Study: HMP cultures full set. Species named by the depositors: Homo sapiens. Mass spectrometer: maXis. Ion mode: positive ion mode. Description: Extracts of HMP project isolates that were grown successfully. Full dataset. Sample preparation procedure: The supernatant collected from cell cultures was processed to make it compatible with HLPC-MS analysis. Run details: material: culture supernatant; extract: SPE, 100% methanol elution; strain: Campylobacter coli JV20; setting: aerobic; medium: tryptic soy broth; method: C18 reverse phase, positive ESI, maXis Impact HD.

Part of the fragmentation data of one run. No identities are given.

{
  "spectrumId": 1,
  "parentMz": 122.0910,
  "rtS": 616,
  "mz_values": [90.9240,99.9411,102.0368,105.0631,107.9449,113.9584,115.9371,115.9609,122.0871],
  "intensity_values": [4,23,3,100,4,17,8,3,16]
}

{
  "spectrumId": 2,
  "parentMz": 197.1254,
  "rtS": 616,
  "mz_values": [100.0719,110.0653,113.0655,113.9289,125.0693,127.0376,131.9449,140.9462,154.0663,154.9616,155.9539,189.9680,191.0259,197.1261],
  "intensity_values": [9,7,8,8,16,11,13,10,12,15,8,8,9,100]
}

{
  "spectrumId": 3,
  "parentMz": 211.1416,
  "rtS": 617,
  "mz_values": [84.9533,86.0889,110.0664,124.0883,138.1237,140.1374,144.0545,150.9343,154.0689,162.0501,169.0215,171.9866,189.9555,211.1413],
  "intensity_values": [10,13,7,7,9,6,5,5,7,8,5,5,6,100]
}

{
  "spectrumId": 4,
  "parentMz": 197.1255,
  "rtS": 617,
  "mz_values": [90.9431,100.0705,110.0620,111.0695,125.0687,128.9420,140.9453,143.9651,156.0733,172.9693,176.0232,182.0616,186.9610,197.1262],
  "intensity_values": [7,9,13,11,8,8,9,13,11,16,16,11,10,100]
}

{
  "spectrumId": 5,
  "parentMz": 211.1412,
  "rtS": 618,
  "mz_values": [84.9514,86.0883,97.0992,125.9789,128.9583,143.9918,149.9365,154.0704,164.0533,171.0813,183.1612,186.9588,191.1192,211.1415],
  "intensity_values": [7,21,6,5,6,19,6,10,6,6,11,8,9,100]
}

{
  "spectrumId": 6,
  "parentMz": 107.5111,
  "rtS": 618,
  "mz_values": [81.0267,85.9986,86.9972,88.9485,93.0135,95.0063],
  "intensity_values": [18,87,32,20,25,100]
}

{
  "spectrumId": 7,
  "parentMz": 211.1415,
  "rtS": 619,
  "mz_values": [84.9479,86.0896,87.0931,97.0610,110.0669,126.0722,138.1221,153.0629,154.0711,158.0383,171.1167,183.1403,183.1606,211.1414],
  "intensity_values": [4,15,5,5,12,4,10,4,6,5,5,6,4,100]
}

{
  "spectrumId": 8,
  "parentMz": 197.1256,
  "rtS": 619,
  "mz_values": [81.0485,98.0522,100.0678,102.9415,110.0631,113.0681,117.9263,134.0089,139.0709,154.0721,154.9677,169.1320,172.9700,197.1278],
  "intensity_values": [8,11,10,6,12,9,7,6,8,19,7,8,15,100]
}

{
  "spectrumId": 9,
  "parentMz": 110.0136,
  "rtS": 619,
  "mz_values": [77.9915,85.9988,86.9968,96.0024,97.0043,98.0062,99.0072],
  "intensity_values": [9,4,100,70,7,4,7]
}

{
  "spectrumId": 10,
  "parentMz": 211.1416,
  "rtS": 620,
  "mz_values": [84.9546,86.0875,98.0522,110.0660,114.0857,138.1235,141.0959,149.9387,152.0922,155.1503,194.1261,198.9219,204.9646,211.1421],
  "intensity_values": [14,14,10,6,4,6,4,4,4,4,5,4,4,100]
}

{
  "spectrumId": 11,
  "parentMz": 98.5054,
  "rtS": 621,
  "mz_values": [81.9361,82.9882,86.9972,87.0520,87.9960,95.0034,96.0028,96.0319,97.0025],
  "intensity_values": [4,5,100,6,5,8,71,4,6]
}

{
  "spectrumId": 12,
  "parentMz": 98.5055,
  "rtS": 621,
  "mz_values": [77.9887,85.9969,86.9964,95.0032,96.0030],
  "intensity_values": [6,5,72,5,100]
}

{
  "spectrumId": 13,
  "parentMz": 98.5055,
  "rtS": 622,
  "mz_values": [86.9964,87.0226,94.0177,96.0033],
  "intensity_values": [100,3,6,71]
}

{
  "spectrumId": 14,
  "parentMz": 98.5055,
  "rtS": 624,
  "mz_values": [77.9917,85.9964,86.9961,88.0160,96.0026,97.0041],
  "intensity_values": [14,6,100,13,97,7]
}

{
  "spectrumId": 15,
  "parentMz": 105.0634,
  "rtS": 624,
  "mz_values": [79.0447,81.9966,90.0126,103.0466,105.0634],
  "intensity_values": [11,7,12,13,100]
}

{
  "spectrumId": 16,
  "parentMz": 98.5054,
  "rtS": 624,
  "mz_values": [77.9890,86.0006,86.9973,90.9386,92.8639,93.9130,95.0052,96.0026],
  "intensity_values": [8,6,39,8,11,8,6,100]
}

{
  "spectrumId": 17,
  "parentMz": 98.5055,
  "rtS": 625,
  "mz_values": [77.9934,86.9972,88.9241,96.0020],
  "intensity_values": [8,100,8,100]
}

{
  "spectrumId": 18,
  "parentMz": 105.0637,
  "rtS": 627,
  "mz_values": [79.0445,80.0655,86.9946,88.0277,96.0008,103.0495,105.0642],
  "intensity_values": [7,5,6,4,10,21,100]
}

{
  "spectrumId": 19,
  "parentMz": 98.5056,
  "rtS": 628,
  "mz_values": [82.9897,86.9978,90.9398,96.0029],
  "intensity_values": [8,100,16,56]
}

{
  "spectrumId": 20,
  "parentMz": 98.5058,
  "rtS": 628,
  "mz_values": [77.9909,85.9985,86.9968,95.0051,96.0024],
  "intensity_values": [4,7,100,5,32]
}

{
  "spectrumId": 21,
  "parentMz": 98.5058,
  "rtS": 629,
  "mz_values": [77.9890,85.9981,86.9985,90.9396,96.0027,96.1185,97.0028],
  "intensity_values": [14,14,76,11,100,11,26]
}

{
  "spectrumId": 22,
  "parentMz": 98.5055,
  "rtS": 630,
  "mz_values": [76.9932,78.9891,85.9968,86.9976,88.9421,96.0034],
  "intensity_values": [6,5,8,83,3,100]
}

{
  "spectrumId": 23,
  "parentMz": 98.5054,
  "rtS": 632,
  "mz_values": [78.9527,85.9968,86.9968,90.9394,91.9387,96.0001],
  "intensity_values": [14,13,100,22,5,60]
}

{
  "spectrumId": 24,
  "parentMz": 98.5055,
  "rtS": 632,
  "mz_values": [85.9948,86.8685,86.9971,87.9987,90.9400,95.0052,96.0027],
  "intensity_values": [8,11,100,13,19,33,76]
}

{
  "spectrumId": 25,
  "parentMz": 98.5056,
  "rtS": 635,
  "mz_values": [77.9950,79.0090,81.0117,86.9978,95.0069,96.0018,96.0540,97.0035],
  "intensity_values": [18,8,6,100,10,79,7,5]
}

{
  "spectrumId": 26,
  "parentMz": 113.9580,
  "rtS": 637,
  "mz_values": [89.9958,90.9406,96.0313,100.9365,108.9621,109.9520,113.9586],
  "intensity_values": [11,100,9,14,11,8,35]
}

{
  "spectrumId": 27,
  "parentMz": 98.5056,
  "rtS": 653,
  "mz_values": [77.9904,86.9953,92.9013,96.0025],
  "intensity_values": [10,100,5,90]
}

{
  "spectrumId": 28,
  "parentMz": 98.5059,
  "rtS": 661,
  "mz_values": [85.9988,86.9970,95.0065,96.0027],
  "intensity_values": [10,63,13,100]
}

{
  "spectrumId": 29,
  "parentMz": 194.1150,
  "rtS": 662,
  "mz_values": [78.9771,110.0658,117.0841,118.9376,135.0396,141.9664,145.9231,163.0665,169.9528,170.9683,177.1158,191.0013,194.1169],
  "intensity_values": [9,8,5,7,61,7,9,5,10,11,14,14,100]
}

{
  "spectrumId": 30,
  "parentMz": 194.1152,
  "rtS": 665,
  "mz_values": [86.0519,141.9673,150.9749,154.0264,156.0244,156.0732,162.0269,162.1824,164.9800,167.1275,181.1282,182.9881,184.1329,194.1142],
  "intensity_values": [12,22,13,16,14,11,13,12,11,15,10,19,10,100]
}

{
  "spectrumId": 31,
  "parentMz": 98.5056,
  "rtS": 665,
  "mz_values": [77.9895,86.9965,87.9959,88.0170,90.9395,95.0189,96.0030],
  "intensity_values": [16,100,5,5,9,6,22]
}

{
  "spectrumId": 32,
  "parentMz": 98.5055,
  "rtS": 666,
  "mz_values": [86.9962,90.9419,96.0013],
  "intensity_values": [100,5,42]
}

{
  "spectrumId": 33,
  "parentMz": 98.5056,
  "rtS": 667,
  "mz_values": [85.9978,86.9989,95.0067,96.0025,96.9987],
  "intensity_values": [11,54,14,100,13]
}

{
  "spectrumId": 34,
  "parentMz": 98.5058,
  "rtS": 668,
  "mz_values": [86.9974,87.0358,88.0144,90.9414,96.0022],
  "intensity_values": [69,10,10,8,100]
}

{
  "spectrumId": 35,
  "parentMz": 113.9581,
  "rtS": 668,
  "mz_values": [90.9418,100.9386,104.0071,108.9561,109.0056,113.9574],
  "intensity_values": [100,25,9,17,10,83]
}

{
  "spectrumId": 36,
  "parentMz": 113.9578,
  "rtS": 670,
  "mz_values": [90.9408,91.9456,100.9347,106.9426,108.9578,113.9571],
  "intensity_values": [100,8,14,8,16,70]
}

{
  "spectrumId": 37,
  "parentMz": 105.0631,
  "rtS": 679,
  "mz_values": [79.0475,103.0475,105.0628],
  "intensity_values": [10,27,100]
}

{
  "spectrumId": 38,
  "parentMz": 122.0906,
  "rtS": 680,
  "mz_values": [79.0459,105.0293,105.0628,106.0624,122.0901],
  "intensity_values": [7,7,100,4,18]
}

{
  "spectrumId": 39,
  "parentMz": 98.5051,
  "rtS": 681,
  "mz_values": [86.9963,90.9399,96.0029],
  "intensity_values": [52,8,100]
}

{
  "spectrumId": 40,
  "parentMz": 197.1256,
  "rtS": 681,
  "mz_values": [90.8936,98.0528,110.0584,124.0844,124.1080,130.0010,133.9574,141.1334,154.0647,154.9585,169.1341,172.9843,174.9760,197.1246],
  "intensity_values": [7,13,4,5,9,5,5,5,14,4,4,5,6,100]
}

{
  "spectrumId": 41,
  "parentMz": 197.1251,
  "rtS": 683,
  "mz_values": [100.0726,111.0390,124.1079,125.0706,125.9409,126.0736,135.1104,154.0709,156.0228,157.0567,169.1276,170.1359,194.9409,197.1242],
  "intensity_values": [9,5,13,9,4,6,4,11,9,4,10,4,4,100]
}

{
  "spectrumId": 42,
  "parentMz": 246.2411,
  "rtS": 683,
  "mz_values": [86.0873,88.0676,97.0780,97.0944,102.0922,106.0843,112.0219,150.0554,162.9841,180.0128,181.0578,199.0942,224.9767,246.2393],
  "intensity_values": [3,14,3,5,3,5,5,4,4,3,3,3,5,100]
}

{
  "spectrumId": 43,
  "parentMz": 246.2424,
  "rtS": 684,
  "mz_values": [99.0519,120.0752,121.0295,124.0774,137.0642,149.0912,183.9815,185.0345,189.0047,203.8843,217.1302,239.0715],
  "intensity_values": [38,100,58,40,47,42,38,35,47,37,42,28]
}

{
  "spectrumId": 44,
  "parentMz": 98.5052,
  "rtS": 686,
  "mz_values": [86.9965,88.0137,95.0049,96.0026],
  "intensity_values": [55,16,16,100]
}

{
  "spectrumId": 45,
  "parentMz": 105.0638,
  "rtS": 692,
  "mz_values": [77.0317,79.0458,103.0465,105.0635],
  "intensity_values": [5,12,11,100]
}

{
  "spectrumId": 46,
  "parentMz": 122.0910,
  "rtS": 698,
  "mz_values": [79.0482,105.0629,106.0676,122.0922],
  "intensity_values": [5,100,12,17]
}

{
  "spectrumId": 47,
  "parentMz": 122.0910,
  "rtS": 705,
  "mz_values": [91.0499,103.0409,104.9528,105.0642,106.0665,122.0895],
  "intensity_values": [6,3,4,100,21,39]
}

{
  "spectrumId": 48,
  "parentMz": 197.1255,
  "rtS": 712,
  "mz_values": [85.0922,113.0650,121.0535,154.0718,155.0661,169.1315,197.1277],
  "intensity_values": [7,5,8,16,7,16,100]
}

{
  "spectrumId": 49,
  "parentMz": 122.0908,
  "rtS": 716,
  "mz_values": [78.0386,79.0434,103.0478,105.0619,106.0658,122.0927],
  "intensity_values": [8,6,13,100,6,39]
}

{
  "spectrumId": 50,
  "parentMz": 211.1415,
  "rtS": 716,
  "mz_values": [111.0385,127.0734,151.1470,154.0729,211.1444],
  "intensity_values": [7,6,10,9,100]
}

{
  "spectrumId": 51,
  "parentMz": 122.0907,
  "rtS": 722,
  "mz_values": [79.0464,105.0629,105.1006,122.0890],
  "intensity_values": [12,100,9,14]
}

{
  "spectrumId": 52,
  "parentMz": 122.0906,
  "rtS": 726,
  "mz_values": [105.0635,106.0667,111.5066,122.0912],
  "intensity_values": [100,20,6,15]
}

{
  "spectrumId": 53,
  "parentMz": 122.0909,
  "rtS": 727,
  "mz_values": [79.0485,98.0065,98.9998,103.0473,105.0635,106.0656,122.0895],
  "intensity_values": [4,12,8,10,100,14,17]
}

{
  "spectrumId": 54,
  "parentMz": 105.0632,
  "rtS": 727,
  "mz_values": [77.0318,97.0030,105.0645],
  "intensity_values": [16,14,100]
}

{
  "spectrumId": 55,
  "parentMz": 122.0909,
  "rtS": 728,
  "mz_values": [79.0442,91.9412,99.0038,99.9404,105.0635,107.0049,108.0144,122.0915],
  "intensity_values": [12,3,4,4,100,5,6,25]
}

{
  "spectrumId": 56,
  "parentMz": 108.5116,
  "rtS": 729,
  "mz_values": [75.9306,86.9971,96.0036,97.0054,106.0047,106.9276],
  "intensity_values": [16,100,79,52,16,7]
}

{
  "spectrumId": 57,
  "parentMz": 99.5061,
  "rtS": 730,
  "mz_values": [84.9399,87.9971,88.9975,90.9415,96.0019,97.0035,97.9992],
  "intensity_values": [14,74,27,9,23,100,26]
}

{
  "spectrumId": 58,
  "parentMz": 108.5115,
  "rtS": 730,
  "mz_values": [74.9273,82.0037,85.9993,86.9976,87.0879,87.1095,87.9967,90.8950,95.0150,95.1028,96.0026,98.0020,99.9445,104.0104],
  "intensity_values": [3,3,8,63,3,6,9,4,4,3,100,8,8,4]
}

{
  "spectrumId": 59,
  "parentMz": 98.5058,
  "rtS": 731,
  "mz_values": [85.9984,86.9802,86.9954,87.9981,90.9428,92.9450,95.0056,96.0020,97.0033],
  "intensity_values": [6,5,24,20,5,4,13,100,17]
}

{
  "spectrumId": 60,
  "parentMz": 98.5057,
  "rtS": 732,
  "mz_values": [76.9935,86.9979,87.0344,87.9978,88.9555,90.9424,96.0026,97.0016],
  "intensity_values": [4,100,6,5,4,9,56,12]
}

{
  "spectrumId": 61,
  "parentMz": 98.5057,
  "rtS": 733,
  "mz_values": [77.9918,78.9890,83.9918,85.9989,86.9974,87.9971,90.0032,90.9389,95.0060,96.0026,97.0041],
  "intensity_values": [17,8,8,9,81,15,12,15,8,100,76]
}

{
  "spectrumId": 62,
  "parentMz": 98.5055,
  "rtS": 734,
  "mz_values": [77.9910,78.9927,82.9910,85.9988,86.9973,87.9905,89.9961,90.9420,91.9420,95.0048,96.0035,97.0033],
  "intensity_values": [17,3,5,7,100,5,5,8,5,9,28,20]
}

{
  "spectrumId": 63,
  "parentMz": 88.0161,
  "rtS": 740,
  "mz_values": [77.9903,85.9943],
  "intensity_values": [100,66]
}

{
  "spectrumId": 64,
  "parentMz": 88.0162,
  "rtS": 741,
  "mz_values": [77.9918],
  "intensity_values": [100]
}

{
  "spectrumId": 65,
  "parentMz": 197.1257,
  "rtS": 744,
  "mz_values": [84.9536,98.0534,102.9670,113.9573,115.9518,133.9611,143.0567,151.0927,155.0028,169.1314,173.9917,174.9763,186.1009,197.1270],
  "intensity_values": [14,5,6,7,10,5,7,7,6,15,6,6,7,100]
}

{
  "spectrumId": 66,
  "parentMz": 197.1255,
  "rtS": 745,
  "mz_values": [74.9217,104.9555,115.9529,124.1083,141.1334,151.9784,154.0692,157.0018,158.0438,169.1283,174.0130,180.9565,182.0730,197.1265],
  "intensity_values": [10,7,7,9,11,7,8,7,8,15,11,12,16,100]
}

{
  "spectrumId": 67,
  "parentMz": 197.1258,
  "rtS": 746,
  "mz_values": [74.9182,82.0573,98.0554,109.0674,115.9519,143.9761,152.1003,153.9725,154.0775,161.9926,169.1356,174.0454,182.0856,197.1259],
  "intensity_values": [6,4,5,4,9,8,5,4,6,4,11,5,5,100]
}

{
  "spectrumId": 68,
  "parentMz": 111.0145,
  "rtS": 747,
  "mz_values": [77.9922,86.9973,87.9928,88.0152,96.0025,97.0072,98.0012,99.0066,101.0048,105.0074,106.0094,109.0154,111.0151],
  "intensity_values": [7,100,6,8,56,7,6,23,5,7,13,3,5]
}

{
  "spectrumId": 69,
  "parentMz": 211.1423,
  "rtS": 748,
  "mz_values": [84.9521,86.0878,98.0551,98.9704,114.0876,123.0171,130.0587,149.9464,152.9325,156.1303,168.9434,183.1448,184.9586,211.1411],
  "intensity_values": [11,15,9,4,5,3,4,4,4,3,3,10,4,100]
}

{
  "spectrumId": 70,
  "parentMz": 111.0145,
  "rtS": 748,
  "mz_values": [82.9904,86.9965,87.0888,87.1041,87.9973,96.0023,97.0041,98.0109,99.0059,100.9515,101.0289,105.0094,106.0094,107.0055],
  "intensity_values": [3,100,5,3,11,70,24,4,13,4,5,5,16,4]
}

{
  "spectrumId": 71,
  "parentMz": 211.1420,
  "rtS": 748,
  "mz_values": [84.9523,86.0904,90.8967,98.0517,112.0713,114.0843,130.9922,141.0609,143.9970,151.9381,183.1328,183.1807,188.9924,211.1418],
  "intensity_values": [9,25,6,9,4,7,5,4,5,5,4,5,4,100]
}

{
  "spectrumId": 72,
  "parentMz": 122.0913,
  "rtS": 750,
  "mz_values": [79.0134,79.0453,88.0164,97.9514,98.0021,100.9387,103.0498,105.0350,105.0637,106.0676,122.0908],
  "intensity_values": [5,7,7,4,7,4,8,8,100,14,27]
}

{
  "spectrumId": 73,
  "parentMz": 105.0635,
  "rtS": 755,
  "mz_values": [79.0456,90.0130,93.0172,105.0625],
  "intensity_values": [9,11,9,100]
}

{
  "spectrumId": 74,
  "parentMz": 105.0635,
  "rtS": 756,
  "mz_values": [79.0393,103.0463,105.0633],
  "intensity_values": [8,29,100]
}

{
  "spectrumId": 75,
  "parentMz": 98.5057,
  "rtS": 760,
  "mz_values": [86.9970,90.9422,96.0030],
  "intensity_values": [100,10,74]
}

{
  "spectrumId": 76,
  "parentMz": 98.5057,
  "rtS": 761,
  "mz_values": [86.9971,90.9350,96.0037,97.0039],
  "intensity_values": [95,34,100,15]
}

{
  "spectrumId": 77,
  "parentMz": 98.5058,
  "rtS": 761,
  "mz_values": [80.0468,85.9946,86.9973,88.0166,95.0058,96.0034,96.9998],
  "intensity_values": [14,11,60,19,19,100,13]
}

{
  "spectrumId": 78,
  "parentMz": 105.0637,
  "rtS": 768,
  "mz_values": [79.0497,79.9806,103.0439,105.0640],
  "intensity_values": [14,7,14,100]
}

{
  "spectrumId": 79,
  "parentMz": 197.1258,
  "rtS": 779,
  "mz_values": [81.0661,98.0536,118.9321,124.1036,141.1364,154.0711,155.0727,156.0725,157.0734,167.9187,169.1321,170.1417,195.1064,197.1266],
  "intensity_values": [3,11,3,3,7,10,4,3,2,3,10,4,3,100]
}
